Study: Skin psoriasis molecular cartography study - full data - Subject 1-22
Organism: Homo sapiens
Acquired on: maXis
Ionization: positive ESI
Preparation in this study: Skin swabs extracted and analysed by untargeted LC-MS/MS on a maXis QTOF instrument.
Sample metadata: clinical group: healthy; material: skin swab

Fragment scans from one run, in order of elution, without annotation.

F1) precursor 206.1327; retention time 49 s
m/z 188.1277 (I=100)
m/z 179.0238 (I=47)
m/z 86.0973 (I=42)
m/z 169.0100 (I=36)
m/z 170.1151 (I=34)
m/z 189.1306 (I=33)
m/z 195.0159 (I=31)
m/z 128.9512 (I=19)
m/z 113.0623 (I=16)

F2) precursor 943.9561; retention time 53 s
m/z 460.0522 (I=100)
m/z 630.9264 (I=68)
m/z 807.0110 (I=63)
m/z 560.7983 (I=62)
m/z 555.8122 (I=58)
m/z 839.0098 (I=57)
m/z 438.9552 (I=55)
m/z 903.0267 (I=52)
m/z 740.9329 (I=48)
m/z 863.9686 (I=37)

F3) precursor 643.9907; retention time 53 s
m/z 371.9456 (I=100)
m/z 613.7166 (I=86)
m/z 375.0276 (I=85)
m/z 543.1621 (I=71)
m/z 270.9419 (I=63)
m/z 451.2118 (I=54)
m/z 525.9334 (I=53)
m/z 609.1317 (I=19)

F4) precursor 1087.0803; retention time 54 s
m/z 922.0095 (I=100)
m/z 923.0041 (I=25)
m/z 168.0379 (I=10)
m/z 167.0419 (I=7)
m/z 323.0354 (I=7)
m/z 158.9818 (I=6)
m/z 327.0901 (I=6)
m/z 120.0729 (I=6)
m/z 586.9384 (I=6)
m/z 163.0261 (I=5)

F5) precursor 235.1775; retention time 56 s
m/z 235.1807 (I=100)
m/z 86.0972 (I=15)
m/z 174.0518 (I=6)
m/z 218.9878 (I=4)

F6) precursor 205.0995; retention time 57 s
m/z 188.0714 (I=100)
m/z 188.1275 (I=67)
m/z 146.0598 (I=51)
m/z 170.1197 (I=47)
m/z 189.0732 (I=27)
m/z 170.0628 (I=24)
m/z 121.0134 (I=20)
m/z 186.9483 (I=20)
m/z 114.9717 (I=19)
m/z 189.1124 (I=16)

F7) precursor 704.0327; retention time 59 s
m/z 644.0128 (I=100)
m/z 645.0122 (I=27)
m/z 505.2965 (I=24)
m/z 359.0211 (I=18)
m/z 580.7798 (I=17)
m/z 236.9631 (I=16)
m/z 644.3002 (I=12)
m/z 645.9993 (I=10)
m/z 602.0211 (I=8)
m/z 644.3979 (I=4)

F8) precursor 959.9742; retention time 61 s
m/z 959.9686 (I=100)
m/z 229.1288 (I=27)
m/z 644.8387 (I=26)
m/z 506.6191 (I=19)
m/z 321.2458 (I=18)
m/z 957.9107 (I=18)
m/z 581.0277 (I=15)
m/z 649.7943 (I=14)
m/z 532.9674 (I=10)
m/z 276.8376 (I=8)

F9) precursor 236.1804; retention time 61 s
m/z 86.0972 (I=100)
m/z 236.1828 (I=84)
m/z 218.1947 (I=17)
m/z 125.0288 (I=16)
m/z 192.0622 (I=15)
m/z 213.9177 (I=13)
m/z 94.0617 (I=13)
m/z 203.1103 (I=12)
m/z 194.9524 (I=12)
m/z 134.1031 (I=11)

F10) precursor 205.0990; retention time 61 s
m/z 188.0681 (I=100)
m/z 189.0732 (I=56)
m/z 170.1147 (I=11)
m/z 146.0551 (I=9)
m/z 195.0294 (I=9)
m/z 177.1008 (I=9)
m/z 188.1241 (I=9)
m/z 188.1417 (I=8)
m/z 188.0240 (I=7)
m/z 144.0833 (I=7)

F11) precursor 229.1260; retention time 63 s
m/z 116.0015 (I=100)
m/z 186.9808 (I=98)
m/z 89.0593 (I=93)
m/z 191.0235 (I=90)
m/z 180.0179 (I=81)
m/z 200.9825 (I=73)
m/z 205.0173 (I=73)
m/z 127.1180 (I=71)
m/z 213.2283 (I=68)
m/z 166.9195 (I=66)

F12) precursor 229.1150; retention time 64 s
m/z 183.1070 (I=100)
m/z 173.1099 (I=31)
m/z 116.0774 (I=30)
m/z 220.0300 (I=27)
m/z 112.0797 (I=21)
m/z 97.9862 (I=20)
m/z 168.9502 (I=19)
m/z 181.9499 (I=15)
m/z 205.0074 (I=14)
m/z 194.2099 (I=13)

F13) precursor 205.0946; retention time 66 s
m/z 188.0710 (I=100)
m/z 205.0970 (I=66)
m/z 85.0685 (I=13)
m/z 97.0606 (I=13)
m/z 187.1379 (I=12)
m/z 189.1351 (I=11)
m/z 144.0789 (I=10)
m/z 189.0691 (I=10)
m/z 145.0834 (I=9)
m/z 188.1212 (I=9)

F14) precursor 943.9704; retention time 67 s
m/z 815.2052 (I=100)
m/z 228.1165 (I=69)
m/z 632.9565 (I=47)

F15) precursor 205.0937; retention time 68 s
m/z 188.0700 (I=100)
m/z 189.0701 (I=34)
m/z 205.0939 (I=31)
m/z 146.0648 (I=23)
m/z 118.0666 (I=21)
m/z 170.1242 (I=20)
m/z 76.0710 (I=13)
m/z 169.0864 (I=9)
m/z 159.0859 (I=7)

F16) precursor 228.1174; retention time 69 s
m/z 228.1192 (I=100)
m/z 84.0418 (I=14)
m/z 183.1167 (I=12)
m/z 118.0860 (I=12)
m/z 184.1253 (I=12)
m/z 209.1111 (I=12)
m/z 210.9458 (I=12)
m/z 211.0850 (I=12)
m/z 163.9340 (I=11)
m/z 146.9639 (I=11)

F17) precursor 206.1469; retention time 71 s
m/z 188.0694 (I=100)
m/z 189.0747 (I=22)
m/z 146.0605 (I=21)
m/z 188.1282 (I=18)
m/z 170.1240 (I=9)
m/z 103.0786 (I=7)
m/z 159.0865 (I=6)
m/z 160.0909 (I=6)
m/z 118.0684 (I=5)
m/z 189.0048 (I=5)

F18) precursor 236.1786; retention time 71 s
m/z 86.0943 (I=100)
m/z 207.0530 (I=24)
m/z 166.0942 (I=20)
m/z 219.0961 (I=16)
m/z 213.9440 (I=16)

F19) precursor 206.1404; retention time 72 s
m/z 188.0710 (I=100)
m/z 206.1365 (I=84)
m/z 146.0577 (I=30)
m/z 170.1202 (I=17)
m/z 144.0787 (I=17)
m/z 189.0701 (I=9)
m/z 188.1256 (I=9)
m/z 190.0882 (I=8)
m/z 137.0329 (I=7)
m/z 171.1201 (I=7)

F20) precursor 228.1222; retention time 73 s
m/z 228.1198 (I=100)
m/z 189.2309 (I=11)
m/z 183.1143 (I=11)
m/z 208.2083 (I=10)
m/z 168.0719 (I=9)
m/z 181.1339 (I=8)
m/z 211.0919 (I=8)
m/z 216.9657 (I=8)
m/z 97.1018 (I=8)
m/z 200.0625 (I=8)

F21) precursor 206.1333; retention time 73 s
m/z 188.0703 (I=100)
m/z 189.0709 (I=19)
m/z 159.0922 (I=9)
m/z 170.1150 (I=9)
m/z 188.1243 (I=9)
m/z 170.0572 (I=4)
m/z 194.9368 (I=4)
m/z 145.0842 (I=4)
m/z 144.0818 (I=4)
m/z 76.0739 (I=3)

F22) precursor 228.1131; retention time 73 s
m/z 183.1175 (I=100)
m/z 210.1108 (I=70)
m/z 211.0767 (I=55)
m/z 206.0256 (I=46)
m/z 151.0318 (I=29)

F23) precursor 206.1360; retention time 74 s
m/z 206.1382 (I=100)
m/z 188.0699 (I=36)
m/z 189.0774 (I=13)
m/z 170.1165 (I=6)
m/z 188.1282 (I=3)
m/z 159.0919 (I=3)
m/z 133.0849 (I=2)
m/z 146.0594 (I=2)
m/z 160.0863 (I=2)
m/z 190.0633 (I=2)

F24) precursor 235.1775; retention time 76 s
m/z 235.1792 (I=100)
m/z 86.0960 (I=46)
m/z 102.0894 (I=8)
m/z 212.9612 (I=6)
m/z 166.0823 (I=6)
m/z 217.1060 (I=5)

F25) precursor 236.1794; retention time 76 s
m/z 236.1807 (I=100)
m/z 86.0971 (I=45)
m/z 220.1626 (I=21)
m/z 195.0633 (I=18)

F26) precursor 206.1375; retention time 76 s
m/z 206.1365 (I=100)
m/z 188.0687 (I=63)
m/z 189.0710 (I=23)
m/z 146.0604 (I=17)
m/z 170.1149 (I=11)
m/z 183.0238 (I=7)
m/z 188.1280 (I=6)
m/z 186.9571 (I=6)
m/z 102.0528 (I=5)
m/z 147.0638 (I=4)

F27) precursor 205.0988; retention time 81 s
m/z 188.0711 (I=100)
m/z 205.0959 (I=49)
m/z 188.1319 (I=33)
m/z 170.1175 (I=30)
m/z 146.0612 (I=26)
m/z 189.0734 (I=21)
m/z 170.0572 (I=20)
m/z 103.0768 (I=19)
m/z 102.0577 (I=15)
m/z 76.0739 (I=7)

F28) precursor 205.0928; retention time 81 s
m/z 188.0703 (I=100)
m/z 170.1147 (I=10)
m/z 189.0762 (I=9)
m/z 170.0680 (I=4)
m/z 102.0570 (I=4)
m/z 176.0224 (I=4)
m/z 153.9542 (I=4)
m/z 118.0606 (I=3)
m/z 183.1319 (I=3)
m/z 186.9659 (I=3)

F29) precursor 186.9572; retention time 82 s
m/z 144.0799 (I=100)

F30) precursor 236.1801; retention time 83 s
m/z 86.0960 (I=100)
m/z 180.1724 (I=50)
m/z 203.9333 (I=18)
